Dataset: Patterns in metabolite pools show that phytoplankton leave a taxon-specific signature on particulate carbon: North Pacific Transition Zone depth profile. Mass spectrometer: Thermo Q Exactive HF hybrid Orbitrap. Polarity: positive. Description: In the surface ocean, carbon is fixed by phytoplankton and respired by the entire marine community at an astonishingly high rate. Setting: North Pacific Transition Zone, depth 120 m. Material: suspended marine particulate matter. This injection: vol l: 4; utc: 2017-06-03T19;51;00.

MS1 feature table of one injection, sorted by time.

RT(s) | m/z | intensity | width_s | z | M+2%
700 | 400.244 | 2.0e5 | 191 | - | -
700 | 140.082 | 1.1e5 | 112 | - | -
700 | 143.082 | 1.0e5 | 92 | - | -
700 | 401.070 | 9.0e4 | 10 | - | -
700 | 133.061 | 8.4e4 | 7 | - | -
700 | 97.029 | 7.3e4 | 8 | - | -
700 | 153.077 | 7.0e4 | 82 | - | -
700 | 245.051 | 5.2e4 | 9 | - | -
700 | 138.103 | 5.1e4 | 122 | - | -
700 | 374.195 | 4.6e4 | 8 | - | -
700 | 355.164 | 4.3e4 | 7 | - | -
700 | 415.107 | 4.3e4 | 8 | - | -
700 | 246.134 | 4.0e4 | 57 | - | -
700 | 114.066 | 3.4e4 | 27 | - | -
700 | 117.102 | 3.3e4 | 29 | - | -
701 | 194.085 | 1.6e5 | 92 | - | -
701 | 111.067 | 7.8e4 | 108 | - | -
701 | 113.091 | 6.9e4 | 111 | - | -
701 | 552.090 | 6.7e4 | 9 | - | -
701 | 377.146 | 6.6e4 | 11 | - | -
701 | 418.159 | 6.3e4 | 9 | - | -
701 | 195.121 | 6.0e4 | 23 | - | -
701 | 406.119 | 5.1e4 | 10 | - | -
701 | 127.062 | 4.6e4 | 58 | - | -
701 | 256.263 | 4.0e4 | 42 | - | -
701 | 249.185 | 4.0e4 | 37 | - | -
701 | 85.040 | 3.7e4 | 67 | - | -
701 | 343.124 | 3.7e4 | 6 | - | -
701 | 180.999 | 3.5e4 | 24 | - | -
701 | 222.149 | 3.2e4 | 27 | - | -
701 | 456.884 | 3.2e4 | 27 | - | -
701 | 329.964 | 3.2e4 | 8 | - | -
701 | 179.074 | 3.0e4 | 5 | - | -
702 | 109.076 | 2.0e5 | 202 | - | -
702 | 172.133 | 5.7e4 | 192 | - | -
702 | 172.181 | 4.6e4 | 60 | - | -
702 | 91.030 | 3.9e4 | 61 | - | -
702 | 127.070 | 3.4e4 | 26 | - | -
702 | 208.039 | 3.0e4 | 13 | - | -
703 | 100.040 | 4.6e4 | 38 | - | -
703 | 227.519 | 4.5e4 | 47 | - | -
703 | 193.108 | 3.7e4 | 40 | - | -
703 | 150.066 | 3.2e4 | 26 | - | -
703 | 74.033 | 3.0e4 | 22 | - | -
704 | 216.123 | 2.1e5 | 9 | - | -
704 | 193.134 | 7.6e4 | 112 | - | -
704 | 189.113 | 5.5e4 | 72 | - | -
704 | 162.112 | 4.7e4 | 62 | - | -
704 | 164.611 | 4.2e4 | 103 | - | -
704 | 333.081 | 3.9e4 | 32 | - | -
704 | 126.075 | 3.7e4 | 63 | - | -
704 | 93.022 | 3.6e4 | 13 | - | -
704 | 148.087 | 6.2e4 | 125 | - | -
704 | 122.097 | 3.3e4 | 6 | - | -
705 | 105.043 | 1.1e5 | 91 | - | -
705 | 107.061 | 3.1e4 | 42 | - | -
705 | 101.108 | 3.0e4 | 14 | - | -
706 | 165.113 | 1.7e5 | 213 | - | -
706 | 340.035 | 7.9e4 | 9 | - | -
706 | 252.068 | 5.1e4 | 6 | - | -
706 | 545.940 | 3.7e4 | 19 | - | -
706 | 140.118 | 3.5e4 | 45 | - | -
707 | 276.093 | 5.9e4 | 89 | - | -
707 | 72.045 | 5.8e4 | 18 | - | -
707 | 242.223 | 5.4e4 | 18 | - | -
708 | 171.061 | 6.6e4 | 7 | - | -
708 | 356.279 | 5.7e4 | 50 | - | -
708 | 126.035 | 4.3e4 | 66 | - | -
708 | 456.959 | 3.7e4 | 20 | - | -
708 | 142.048 | 3.1e4 | 5 | - | -
709 | 183.098 | 1.9e5 | 202 | - | -
709 | 92.071 | 5.7e4 | 37 | - | -
710 | 415.981 | 5.1e4 | 19 | - | -
710 | 626.910 | 4.9e4 | 135 | - | -
710 | 175.098 | 3.7e4 | 33 | - | -
711 | 86.061 | 1.4e5 | 24 | - | -
711 | 87.045 | 7.5e4 | 10 | - | -
711 | 190.050 | 3.7e4 | 16 | - | -
711 | 158.981 | 3.5e4 | 28 | - | -
711 | 271.974 | 3.0e4 | 9 | - | -
713 | 203.036 | 5.6e4 | 91 | - | -
713 | 650.884 | 3.4e4 | 10 | - | -
714 | 115.060 | 6.7e4 | 5 | - | -
714 | 129.077 | 4.9e4 | 91 | - | -
714 | 162.103 | 4.8e4 | 62 | - | -
714 | 218.139 | 3.1e4 | 10 | - | -
714 | 147.977 | 3.0e4 | 5 | - | -
714 | 149.082 | 6.9e4 | 168 | - | -
714 | 167.093 | 6.6e4 | 177 | - | -
714 | 180.113 | 4.2e4 | 102 | - | -
714 | 458.883 | 3.1e4 | 21 | - | -
715 | 106.050 | 1.0e5 | 10 | - | -
715 | 199.181 | 3.6e4 | 53 | - | -
715 | 228.019 | 3.6e4 | 37 | - | -
715 | 710.879 | 3.5e4 | 24 | - | -
716 | 280.999 | 6.1e4 | 46 | - | -
716 | 119.084 | 3.6e4 | 63 | - | -
717 | 158.027 | 3.0e4 | 21 | - | -
718 | 353.981 | 4.9e4 | 68 | - | -
718 | 266.123 | 3.0e4 | 5 | - | -
719 | 128.071 | 3.4e4 | 149 | - | -
719 | 236.916 | 3.2e4 | 14 | - | -
720 | 188.958 | 3.9e4 | 44 | - | -
720 | 192.113 | 3.8e4 | 18 | - | -
720 | 370.233 | 3.1e4 | 16 | - | -
721 | 118.123 | 1.9e5 | 448 | - | -
721 | 88.040 | 1.3e5 | 7 | - | -
721 | 165.051 | 9.9e4 | 102 | - | -
721 | 252.083 | 7.2e4 | 6 | - | -
721 | 135.067 | 4.9e4 | 52 | - | -
721 | 145.061 | 4.2e4 | 10 | - | -
721 | 181.108 | 3.8e4 | 107 | - | -
721 | 329.964 | 3.4e4 | 65 | - | -
722 | 89.071 | 8.3e4 | 189 | - | -
722 | 178.083 | 7.1e4 | 104 | - | -
722 | 213.094 | 6.9e4 | 12 | - | -
722 | 148.106 | 6.4e4 | 72 | - | -
722 | 110.009 | 6.0e4 | 48 | - | -
723 | 180.062 | 1.4e5 | 10 | - | -
723 | 115.059 | 9.3e4 | 21 | - | -
723 | 216.972 | 3.7e4 | 55 | - | -
723 | 221.088 | 8.1e4 | 6 | - | -
723 | 238.052 | 7.2e4 | 7 | - | -
723 | 139.050 | 4.0e4 | 129 | - | -
724 | 185.026 | 1.0e5 | 199 | - | -
724 | 98.060 | 4.4e4 | 123 | - | -
724 | 155.118 | 3.1e4 | 11 | - | -
725 | 225.207 | 9.3e4 | 99 | - | -
725 | 137.071 | 5.1e4 | 85 | - | -
725 | 115.095 | 4.7e4 | 89 | - | -
725 | 396.037 | 4.2e4 | 55 | - | -
725 | 733.852 | 3.7e4 | 24 | - | -
725 | 76.076 | 3.4e4 | 24 | - | -
725 | 122.097 | 3.0e4 | 23 | - | -
726 | 166.097 | 1.5e5 | 308 | - | -
726 | 115.059 | 8.7e4 | 16 | - | -
726 | 210.160 | 7.9e4 | 306 | - | -
726 | 167.050 | 3.9e4 | 11 | - | -
726 | 91.095 | 3.6e4 | 24 | - | -
726 | 456.885 | 3.4e4 | 19 | - | -
726 | 127.070 | 3.2e4 | 16 | - | -
726 | 222.149 | 3.1e4 | 24 | - | -
726 | 123.007 | 3.0e4 | 15 | - | -
727 | 144.005 | 3.7e4 | 98 | - | -
727 | 208.074 | 3.3e4 | 28 | - | -
728 | 88.051 | 5.1e4 | 123 | - | -
728 | 60.082 | 4.2e4 | 153 | - | -
729 | 130.123 | 5.2e4 | 82 | - | -
729 | 145.076 | 4.0e4 | 46 | - | -
729 | 501.949 | 3.3e4 | 17 | - | -
729 | 105.034 | 3.2e4 | 6 | - | -
729 | 169.097 | 3.1e4 | 19 | - | -
730 | 339.345 | 1.0e5 | 59 | - | -
730 | 199.180 | 3.8e4 | 11 | - | -
730 | 124.004 | 3.2e4 | 18 | - | -
730 | 197.995 | 3.2e4 | 11 | - | -
731 | 271.008 | 1.6e5 | 201 | - | -
731 | 208.039 | 4.7e4 | 46 | - | -
731 | 627.911 | 3.7e4 | 44 | - | -
731 | 270.279 | 3.2e4 | 27 | - | -
732 | 395.008 | 4.8e4 | 35 | - | -
732 | 201.044 | 3.9e4 | 99 | - | -
732 | 413.997 | 3.3e4 | 5 | - | -
732 | 271.974 | 3.0e4 | 22 | - | -
733 | 416.051 | 2.0e5 | 13 | 1 | -
733 | 175.071 | 1.4e5 | 8 | - | -
733 | 438.998 | 1.3e5 | 199 | - | -
733 | 157.170 | 7.1e4 | 28 | - | -
733 | 278.211 | 5.7e4 | 171 | - | -
733 | 352.058 | 4.7e4 | 10 | - | -
733 | 159.077 | 4.6e4 | 12 | - | -
733 | 188.128 | 3.5e4 | 24 | - | -
733 | 150.112 | 3.5e4 | 31 | - | -
733 | 99.092 | 3.0e4 | 10 | - | -
733 | 74.061 | 1.8e5 | 205 | - | -
733 | 348.070 | 7.0e4 | 13 | - | -
733 | 176.103 | 5.5e4 | 7 | - | -
733 | 628.909 | 3.6e4 | 42 | - | -
734 | 134.118 | 4.2e4 | 87 | - | -
734 | 167.082 | 4.2e4 | 56 | - | -
734 | 190.957 | 3.9e4 | 46 | - | -
734 | 232.119 | 3.7e4 | 43 | - | -
734 | 308.990 | 3.7e4 | 48 | - | -
735 | 126.103 | 1.2e5 | 202 | - | -
735 | 181.170 | 1.1e5 | 301 | - | -
736 | 333.081 | 4.2e4 | 50 | - | -
736 | 190.098 | 3.9e4 | 91 | - | -
736 | 91.030 | 3.1e4 | 14 | - | -
737 | 270.011 | 1.4e5 | 201 | - | -
737 | 542.941 | 1.0e5 | 81 | - | -
737 | 202.108 | 4.7e4 | 19 | - | -
737 | 153.066 | 3.6e4 | 6 | - | -
737 | 95.086 | 3.4e4 | 52 | - | -
737 | 272.009 | 3.1e4 | 6 | - | -
737 | 455.962 | 3.1e4 | 21 | - | -
738 | 115.059 | 8.4e4 | 12 | - | -
738 | 454.960 | 5.0e4 | 90 | - | -
738 | 456.959 | 3.4e4 | 12 | - | -
738 | 284.295 | 3.2e4 | 12 | - | -
738 | 115.050 | 3.0e4 | 12 | - | -
739 | 122.071 | 8.4e4 | 92 | - | -
739 | 499.951 | 5.6e4 | 84 | - | -
739 | 154.098 | 4.8e4 | 109 | - | -
739 | 480.940 | 4.5e4 | 16 | - | -
739 | 710.879 | 3.7e4 | 54 | - | -
739 | 183.994 | 3.3e4 | 33 | - | -
739 | 733.853 | 3.3e4 | 9 | - | -
739 | 241.004 | 3.1e4 | 26 | - | -
739 | 161.096 | 3.1e4 | 26 | - | -
739 | 259.987 | 3.0e4 | 14 | - | -
740 | 123.092 | 6.4e4 | 251 | - | -
740 | 227.519 | 4.8e4 | 14 | - | -
741 | 249.185 | 4.8e4 | 35 | - | -
741 | 234.918 | 4.2e4 | 49 | - | -
741 | 146.092 | 3.5e4 | 20 | - | -
741 | 74.033 | 3.3e4 | 14 | - | -
742 | 213.094 | 5.5e4 | 5 | - | -
742 | 142.048 | 4.0e4 | 14 | - | -
742 | 285.145 | 3.4e4 | 10 | - | -
743 | 140.118 | 4.1e4 | 109 | - | -
743 | 216.124 | 3.3e4 | 9 | - | -
743 | 210.112 | 3.2e4 | 7 | - | -
743 | 125.107 | 1.5e5 | 187 | - | -
743 | 85.085 | 5.7e4 | 124 | - | -
744 | 97.076 | 2.1e5 | 54 | - | -
744 | 194.059 | 1.1e5 | 203 | - | -
744 | 416.978 | 5.0e4 | 29 | - | -
744 | 712.878 | 4.5e4 | 44 | - | -
744 | 180.999 | 3.7e4 | 33 | - | -
744 | 187.108 | 3.5e4 | 27 | - | -
745 | 102.055 | 1.3e5 | 9 | - | -
745 | 171.076 | 7.1e4 | 8 | - | -
745 | 292.063 | 6.4e4 | 7 | - | -
746 | 211.056 | 7.4e4 | 8 | - | -
746 | 168.077 | 6.0e4 | 27 | - | -
747 | 153.102 | 3.6e4 | 151 | - | -
747 | 357.027 | 3.4e4 | 5 | - | -
747 | 162.112 | 3.4e4 | 16 | - | -
747 | 316.995 | 3.3e4 | 14 | - | -
748 | 206.077 | 5.0e4 | 19 | - | -
748 | 217.107 | 4.7e4 | 180 | - | -
749 | 394.007 | 8.4e4 | 200 | - | -
749 | 371.187 | 5.4e4 | 9 | - | -
750 | 296.046 | 9.4e4 | 188 | - | -
750 | 191.093 | 3.7e4 | 88 | - | -
751 | 413.110 | 6.4e4 | 9 | - | -
751 | 564.130 | 4.2e4 | 6 | - | -
751 | 587.750 | 3.3e4 | 12 | - | -
751 | 201.995 | 3.0e4 | 8 | - | -
752 | 247.167 | 7.1e4 | 100 | - | -
752 | 180.054 | 6.3e4 | 33 | - | -
752 | 139.087 | 7.8e4 | 178 | - | -
752 | 417.156 | 7.4e4 | 8 | - | -
752 | 105.066 | 6.0e4 | 206 | - | -
752 | 228.069 | 5.5e4 | 100 | - | -
752 | 162.103 | 3.8e4 | 71 | - | -
752 | 147.977 | 3.6e4 | 38 | - | -
752 | 74.531 | 3.5e4 | 19 | - | -
752 | 415.107 | 3.2e4 | 7 | - | -
753 | 184.073 | 1.5e5 | 16 | - | -
753 | 162.076 | 7.0e4 | 6 | - | -
753 | 175.098 | 3.5e4 | 33 | - | -
753 | 156.138 | 3.0e4 | 21 | - | -
754 | 398.968 | 7.2e4 | 59 | - | -
754 | 395.008 | 4.6e4 | 24 | - | -
754 | 401.247 | 4.4e4 | 118 | - | -
754 | 178.098 | 4.0e4 | 173 | - | -
754 | 142.071 | 3.9e4 | 59 | - | -
754 | 142.010 | 3.9e4 | 28 | - | -
754 | 228.019 | 3.9e4 | 27 | - | -
754 | 274.274 | 3.8e4 | 37 | - | -
754 | 122.689 | 3.8e4 | 54 | - | -
754 | 256.264 | 3.7e4 | 33 | - | -
754 | 153.066 | 3.5e4 | 8 | - | -
754 | 137.056 | 3.3e4 | 7 | - | -
754 | 284.295 | 3.2e4 | 26 | - | -
755 | 105.954 | 8.8e4 | 109 | - | -
755 | 236.113 | 5.0e4 | 8 | - | -
755 | 138.091 | 3.9e4 | 41 | - | -
755 | 99.092 | 3.7e4 | 33 | - | -
755 | 370.234 | 3.3e4 | 55 | - | -
755 | 141.102 | 3.2e4 | 18 | - | -
755 | 140.056 | 3.2e4 | 20 | - | -
755 | 627.911 | 3.0e4 | 10 | - | -
756 | 107.061 | 3.4e4 | 52 | - | -
757 | 227.516 | 4.0e4 | 35 | - | -
757 | 270.279 | 3.1e4 | 8 | - | -
758 | 169.046 | 7.4e4 | 79 | - | -
758 | 91.055 | 6.7e4 | 34 | - | -
759 | 93.022 | 3.2e4 | 14 | - | -
759 | 114.066 | 3.0e4 | 14 | - | -
760 | 76.076 | 3.1e4 | 10 | - | -
760 | 142.010 | 3.0e4 | 24 | - | -
761 | 414.980 | 1.0e5 | 62 | - | -
761 | 151.098 | 6.2e4 | 57 | - | -
761 | 111.039 | 3.6e4 | 28 | - | -
761 | 456.959 | 3.2e4 | 37 | - | -
762 | 112.051 | 7.0e4 | 115 | - | -
762 | 134.045 | 1.6e5 | 8 | 1 | -
762 | 146.129 | 6.1e4 | 68 | - | -
762 | 628.909 | 4.4e4 | 21 | - | -
762 | 124.004 | 3.4e4 | 14 | - | -
762 | 192.888 | 3.0e4 | 14 | - | -
762 | 134.118 | 3.0e4 | 43 | - | -
763 | 238.067 | 5.4e4 | 7 | - | -
764 | 139.028 | 3.9e4 | 7 | - | -
766 | 160.012 | 3.5e4 | 16 | - | -
767 | 413.996 | 4.0e4 | 23 | - | -
767 | 108.081 | 3.3e4 | 43 | - | -
768 | 153.139 | 3.6e4 | 10 | - | -
768 | 288.290 | 3.1e4 | 35 | - | -
769 | 209.070 | 4.7e4 | 108 | - | -
769 | 126.035 | 4.5e4 | 102 | - | -
769 | 316.995 | 3.1e4 | 10 | - | -
770 | 587.248 | 4.9e4 | 84 | 2 | -
770 | 266.223 | 4.7e4 | 122 | - | -
770 | 817.820 | 3.5e4 | 5 | - | -
770 | 384.221 | 3.3e4 | 14 | - | -
771 | 440.996 | 4.9e4 | 111 | - | -
771 | 312.016 | 3.8e4 | 33 | - | -
771 | 232.984 | 3.7e4 | 32 | - | -
771 | 142.123 | 3.0e4 | 8 | - | -
771 | 106.038 | 5.2e4 | 200 | - | -
771 | 142.048 | 4.2e4 | 35 | - | -
771 | 193.108 | 3.5e4 | 26 | - | -
771 | 208.074 | 3.4e4 | 10 | - | -
771 | 396.037 | 3.4e4 | 63 | - | -
771 | 197.995 | 3.3e4 | 34 | - | -
771 | 231.124 | 3.0e4 | 8 | - | -
772 | 115.059 | 1.1e5 | 30 | - | -
772 | 731.852 | 3.8e4 | 15 | - | -
772 | 91.095 | 3.7e4 | 76 | - | -
772 | 370.991 | 3.3e4 | 22 | - | -
772 | 138.091 | 3.0e4 | 19 | - | -
772 | 99.041 | 3.0e4 | 16 | - | -
772 | 160.018 | 3.0e4 | 22 | - | -
773 | 439.994 | 1.3e5 | 200 | - | -
773 | 123.007 | 3.2e4 | 47 | - | -
773 | 156.138 | 3.1e4 | 5 | - | -
773 | 208.039 | 3.0e4 | 12 | - | -
774 | 354.978 | 3.9e4 | 152 | - | -
774 | 183.994 | 3.0e4 | 15 | - | -
775 | 195.088 | 4.2e4 | 81 | - | -
775 | 198.124 | 3.0e4 | 29 | - | -
776 | 396.970 | 1.6e5 | 200 | - | -
776 | 243.016 | 4.9e4 | 101 | - | -
776 | 228.123 | 3.7e4 | 22 | - | -
776 | 256.263 | 3.0e4 | 21 | - | -
777 | 167.007 | 3.3e4 | 9 | - | -
777 | 336.326 | 3.1e4 | 14 | - | -
778 | 74.072 | 5.4e4 | 20 | - | -
780 | 627.911 | 4.0e4 | 19 | - | -
780 | 732.855 | 3.7e4 | 7 | - | -
780 | 155.107 | 3.6e4 | 16 | - | -
780 | 216.972 | 3.1e4 | 13 | - | -
781 | 189.062 | 4.7e4 | 123 | - | -
781 | 733.853 | 3.6e4 | 10 | - | -
781 | 232.119 | 3.5e4 | 12 | - | -
781 | 99.092 | 3.3e4 | 13 | - | -
781 | 216.085 | 4.5e4 | 200 | - | -
781 | 181.108 | 3.9e4 | 53 | - | -
781 | 150.112 | 3.1e4 | 7 | - | -
783 | 545.940 | 4.1e4 | 62 | - | -
783 | 384.221 | 3.5e4 | 34 | - | -
783 | 223.052 | 3.3e4 | 11 | - | -
784 | 115.095 | 4.2e4 | 16 | - | -
784 | 480.940 | 3.4e4 | 37 | - | -
785 | 102.022 | 6.5e4 | 122 | - | -
785 | 140.056 | 3.1e4 | 9 | - | -
785 | 93.022 | 3.0e4 | 46 | - | -
787 | 105.954 | 7.3e4 | 5 | - | -
787 | 64.065 | 4.1e4 | 81 | - | -
787 | 180.113 | 3.2e4 | 14 | - | -
788 | 139.028 | 5.4e4 | 5 | - | -
788 | 153.066 | 3.8e4 | 6 | - | -
788 | 85.077 | 3.3e4 | 4 | - | -
790 | 140.025 | 4.6e4 | 116 | - | -
790 | 325.052 | 3.1e4 | 6 | - | -
790 | 167.082 | 3.0e4 | 20 | - | -
791 | 124.038 | 1.9e5 | 203 | - | -
791 | 267.061 | 1.1e5 | 6 | - | -
791 | 152.039 | 7.0e4 | 16 | - | -
791 | 311.051 | 6.5e4 | 6 | - | -
791 | 186.055 | 5.7e4 | 7 | - | -
791 | 180.070 | 5.3e4 | 7 | - | -
791 | 135.076 | 5.0e4 | 26 | - | -
791 | 329.964 | 3.9e4 | 73 | - | -
791 | 234.077 | 3.9e4 | 19 | - | -
791 | 204.066 | 3.5e4 | 5 | - | -
791 | 219.899 | 3.3e4 | 12 | - | -
791 | 333.026 | 3.3e4 | 13 | - | -
791 | 142.071 | 3.2e4 | 32 | - | -
792 | 269.059 | 4.3e4 | 5 | - | -
792 | 332.025 | 4.0e4 | 6 | - | -
792 | 540.991 | 3.9e4 | 5 | - | -
792 | 127.062 | 3.5e4 | 69 | - | -
792 | 373.052 | 3.2e4 | 5 | - | -
792 | 93.045 | 3.1e4 | 23 | - | -
792 | 208.039 | 3.1e4 | 22 | - | -
792 | 108.081 | 3.0e4 | 10 | - | -
